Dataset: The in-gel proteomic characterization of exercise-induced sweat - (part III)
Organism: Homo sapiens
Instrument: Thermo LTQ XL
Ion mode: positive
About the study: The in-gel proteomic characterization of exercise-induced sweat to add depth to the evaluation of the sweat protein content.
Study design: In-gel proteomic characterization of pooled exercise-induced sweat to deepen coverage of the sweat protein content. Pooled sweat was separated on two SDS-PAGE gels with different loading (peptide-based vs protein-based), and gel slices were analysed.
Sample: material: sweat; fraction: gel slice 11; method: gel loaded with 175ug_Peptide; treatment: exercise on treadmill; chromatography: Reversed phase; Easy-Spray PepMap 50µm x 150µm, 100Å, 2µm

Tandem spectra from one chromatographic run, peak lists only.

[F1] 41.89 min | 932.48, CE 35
914.39;100
913.37;28
915.54;20
902.65;18
888.20;12
895.99;8
922.87;8
758.56;8
884.38;7
885.53;7
909.92;6
917.02;6
898.60;5
897.44;5
838.81;5
817.66;5
888.82;5
521.31;5
912.11;5
818.72;4

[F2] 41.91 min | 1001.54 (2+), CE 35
829.76;100
944.78;87
1045.72;83
932.55;79
1187.84;74
944.03;64
1046.74;55
983.64;46
845.55;41
933.67;39
1188.82;34
984.50;33
758.45;31
1070.77;30
1300.71;25
830.50;20
981.74;18
887.39;18
969.80;17
934.97;17
702.17;17
1071.75;16
1544.90;15
965.50;15
846.68;15
935.82;14
915.95;13
1158.77;12

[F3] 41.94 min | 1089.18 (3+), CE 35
1333.52;100
1070.86;66
1016.73;49
1252.05;44
1071.61;43
1187.47;43
1194.63;41
1016.08;40
1072.68;40
1334.36;29
1007.43;29
901.77;28
1454.35;28
1455.12;25
1035.94;23
1195.50;22
1437.55;20
1024.58;20
1324.44;20
1073.69;19
1027.66;17
1013.66;17
1036.77;17
1446.14;17
1069.81;16
1373.96;16
933.38;15
1323.73;15

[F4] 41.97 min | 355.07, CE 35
266.98;100
337.10;46
284.93;14
336.26;14
310.98;7
338.22;5
339.10;4
226.07;4

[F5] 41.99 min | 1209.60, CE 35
1192.62;100
1191.59;82
1166.71;34
1165.67;28
1193.67;16
1174.65;16
1182.71;14
1173.71;9
1181.71;9
1148.85;7
1149.70;7
938.52;6
1175.62;6
745.84;6
1148.12;5
1097.81;5
1156.86;4
1189.53;4
824.49;4

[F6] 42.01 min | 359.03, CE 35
341.10;100
340.32;30
342.12;17
212.03;13
175.19;8
245.12;8
331.16;8
338.89;7
229.05;7
315.01;7
330.19;7
322.92;7
318.10;6
324.30;6
314.36;5
270.09;5
326.87;4
201.16;4

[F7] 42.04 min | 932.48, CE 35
914.55;100
913.66;54
915.51;35
902.47;26
888.78;13
758.30;11
817.97;11
741.49;9
908.42;9
896.63;8
885.59;8
887.95;8
887.15;7
910.15;7
795.90;7
867.81;7
895.83;7
879.62;7
922.62;7
883.52;6
884.50;6
897.64;6
899.73;6
853.84;5
901.04;5
809.62;5
906.34;5
870.33;5

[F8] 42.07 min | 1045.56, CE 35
1027.78;100
1027.14;93
1028.78;52
1015.55;50
1001.62;34
1026.24;22
758.52;21
930.88;16
1008.64;16
1009.67;14
1022.77;14
980.68;13
997.54;13
981.61;13
998.86;13
845.57;12
1012.06;12
590.41;12
927.31;11
1024.25;11
971.42;10
1017.82;10
932.65;10
1025.08;10
1010.47;10
567.61;9
972.23;9
993.48;8

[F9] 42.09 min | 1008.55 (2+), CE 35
951.35;100
932.52;64
836.59;60
971.93;56
1045.63;56
1201.74;46
986.90;38
991.30;37
989.73;35
845.51;31
837.26;28
1314.83;27
1084.67;23
933.62;21
990.49;20
1171.68;20
986.01;18
976.32;18
758.54;18
971.30;16
943.69;15
1046.76;14
977.67;14
1085.69;13
964.11;12
827.72;12
942.10;11
1240.65;11

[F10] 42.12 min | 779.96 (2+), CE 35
761.55;100
762.44;44
932.59;33
1045.62;21
658.15;19
758.64;18
666.21;17
744.05;17
770.80;15
751.43;14
514.30;13
933.65;11
627.31;11
763.49;10
734.33;10
730.65;10
1046.71;9
714.41;9
601.45;9
760.74;8
755.49;8
743.03;8
759.94;8
752.28;8
769.51;8
757.66;7
642.85;7
764.45;7

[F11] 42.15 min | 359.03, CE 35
341.04;100
340.27;28
342.14;12
315.03;9
147.09;8
211.96;7
359.10;7
246.15;6
331.15;6
245.01;6
313.11;5
175.09;5
314.28;5
338.99;4
229.03;4
130.07;4
323.15;4
201.16;4

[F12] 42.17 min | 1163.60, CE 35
1145.54;100
1144.63;30
930.62;28
609.44;23
1017.45;20
1135.93;19
1127.20;19
1133.42;15
684.48;13
702.48;11
795.46;11
801.49;10
1142.37;10
783.43;9
1119.59;9
1064.90;9
1146.60;8
1097.45;8
555.29;8
1148.97;8
724.32;8
1121.58;8
1143.36;8
865.61;8
1084.13;8
951.57;7
444.88;7
1108.52;7

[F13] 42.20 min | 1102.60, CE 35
759.58;100
857.39;80
839.33;66
987.71;64
1085.56;61
526.17;47
1084.58;46
956.39;44
728.38;43
446.29;42
559.38;40
710.35;38
544.17;37
938.44;33
744.33;31
611.31;30
595.24;28
726.34;26
657.44;26
639.34;21
496.22;20
874.54;18
413.30;18
843.52;18
724.28;18
825.54;15
629.39;15
482.16;15

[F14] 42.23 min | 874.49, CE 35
759.49;100
611.25;67
629.25;66
856.59;43
446.25;40
855.73;34
857.56;32
728.37;29
516.21;27
710.52;27
559.56;26
357.13;25
482.26;22
429.35;20
498.24;20
496.20;19
316.03;19
597.35;18
367.27;17
298.00;16
500.20;16
615.35;15
601.25;15
700.35;13
314.24;12
415.28;11
682.39;11
583.37;11

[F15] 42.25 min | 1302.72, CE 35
987.54;100
1284.65;92
759.57;88
595.19;51
708.25;46
857.39;43
559.33;41
726.33;40
1039.32;40
1057.50;40
1156.73;28
910.29;28
1283.72;26
613.33;26
839.51;25
779.47;22
526.28;21
926.29;20
744.30;20
1138.55;19
611.16;19
944.42;19
928.58;19
544.19;18
1102.68;18
446.34;18
1285.73;18
863.67;17

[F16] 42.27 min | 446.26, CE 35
246.16;100
428.12;18
228.14;14
147.06;11
201.09;9
429.10;6
129.12;5
410.18;5
427.48;4

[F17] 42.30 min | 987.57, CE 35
759.55;100
969.49;49
595.21;35
446.39;33
968.59;33
496.11;25
559.41;25
742.37;24
728.35;22
611.33;20
710.20;19
724.34;17
841.23;17
629.34;15
367.08;15
482.23;13
823.62;13
429.32;12
357.27;11
383.26;10
514.27;10
411.23;9
970.31;9
500.07;8
593.83;8
972.37;8
413.18;7
613.37;7

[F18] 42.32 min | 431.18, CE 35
413.14;100
203.00;70
412.36;33
316.09;14
201.08;14
229.02;12
343.06;12
387.08;10
317.06;10
413.99;10
395.17;8
402.22;7
344.25;7
336.92;6
342.14;6
411.29;5
326.13;5
341.00;5
345.26;5
403.15;5
430.90;4
384.98;4

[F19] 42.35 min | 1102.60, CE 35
759.59;100
1085.59;75
987.63;58
839.39;57
857.55;55
1084.74;53
956.50;46
559.43;45
728.36;41
544.18;40
526.25;39
657.36;36
446.39;35
938.49;33
1083.84;27
710.31;25
496.10;25
611.33;24
595.35;23
726.54;22
744.30;22
825.26;21
413.33;19
843.43;17
821.43;17
639.22;17
597.26;15
497.48;15

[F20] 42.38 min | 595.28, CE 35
577.30;100
578.36;41
567.25;26
559.16;11
239.07;11
353.17;11
466.29;10
549.31;10
550.39;9
560.28;9
482.20;8
533.30;7
522.27;6
551.26;6
576.37;6
464.23;6
481.13;5
494.19;5
532.28;5
542.38;5
357.25;5
500.88;4
252.07;4
575.00;4
534.34;4

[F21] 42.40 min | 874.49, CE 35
759.65;100
855.80;75
629.34;71
856.61;69
611.23;64
857.54;39
357.25;33
446.21;33
759.05;32
496.18;27
429.36;26
559.29;25
498.14;23
837.44;23
597.35;22
367.13;20
500.17;19
615.27;19
728.33;18
827.72;17
315.97;17
838.26;17
829.88;16
601.42;16
415.21;16
482.29;16
516.22;15
593.30;12

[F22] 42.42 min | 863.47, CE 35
846.48;100
845.60;64
844.89;59
833.54;30
748.92;21
829.45;21
612.36;18
726.94;16
827.13;16
672.38;14
655.22;14
542.13;13
559.44;13
828.51;13
385.38;12
727.77;11
819.09;11
831.57;10
629.34;10
834.87;10
689.32;10
733.22;9
816.70;9
817.51;9
654.33;8
843.93;8
644.29;8
558.43;8

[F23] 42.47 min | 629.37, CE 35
611.17;100
612.31;73
610.36;17
595.41;16
534.89;16
593.10;14
515.18;11
342.25;11
608.97;11
492.96;11
600.50;10
585.13;10
385.44;9
535.97;9
227.97;8
499.31;8
570.04;7
584.13;7
402.29;7
594.36;6
455.19;6
516.27;6
577.55;5
601.40;5
619.21;5
526.53;5
514.47;5
569.07;4

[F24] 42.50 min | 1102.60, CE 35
759.51;100
987.61;68
857.43;61
526.19;61
1084.73;57
839.39;47
710.14;45
744.23;41
544.22;40
1085.62;40
956.40;39
657.37;37
728.45;36
1084.07;36
559.46;34
446.28;33
611.41;29
495.97;28
825.18;28
938.61;26
595.12;26
639.32;25
874.53;23
597.28;22
843.37;21
856.75;19
672.38;17
367.21;16

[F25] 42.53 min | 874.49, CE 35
759.55;100
629.42;90
856.53;80
611.29;62
855.83;50
857.52;48
710.40;43
559.42;36
357.26;32
498.16;28
728.23;27
516.13;25
496.13;25
446.47;23
855.22;22
482.09;21
615.30;20
367.23;18
738.04;16
429.30;15
683.46;15
838.40;15
597.37;14
375.31;14
827.71;13
835.95;13
853.96;13
837.53;13

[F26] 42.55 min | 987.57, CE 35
759.46;100
968.78;53
969.70;39
629.31;23
595.33;19
496.22;17
728.53;17
710.48;16
724.39;14
611.11;13
559.34;13
970.82;13
923.80;11
482.13;11
841.30;10
446.20;10
942.30;10
823.72;10
742.40;10
566.21;9
864.90;9
952.01;9
959.64;8
960.50;8
524.24;8
873.08;8
714.44;8
609.31;8

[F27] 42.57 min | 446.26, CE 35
246.14;100
428.00;45
429.00;22
228.11;16
147.18;11
403.02;11
201.08;10
325.06;9
409.98;8
402.10;8
427.30;7
183.20;5
352.85;5
445.86;5
426.01;4

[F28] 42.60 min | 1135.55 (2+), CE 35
1001.26;100
1653.83;13
1050.90;13
1117.18;12
1654.85;8
1414.67;7
992.70;7
1258.64;7
1117.83;5
1114.61;4
991.90;4
1105.60;4
1118.54;4

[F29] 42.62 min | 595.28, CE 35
577.25;100
578.36;39
567.29;22
576.50;19
550.55;14
559.18;13
549.39;12
560.32;11
551.36;10
239.17;10
481.10;9
466.12;9
500.93;8
353.28;7
574.85;7
522.30;6
533.27;6
464.24;5
482.27;4
472.82;4
474.97;4
534.21;4
532.32;4

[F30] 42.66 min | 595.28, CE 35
577.40;100
578.33;42
576.75;36
567.32;23
559.09;16
560.18;14
501.00;11
466.33;11
550.56;10
239.22;10
551.27;9
533.25;9
574.78;8
549.02;8
459.03;8
482.24;7
534.15;7
481.03;7
522.45;6
353.34;6
549.80;6
566.54;6
532.13;5
502.11;5
542.28;5
575.70;4
464.10;4
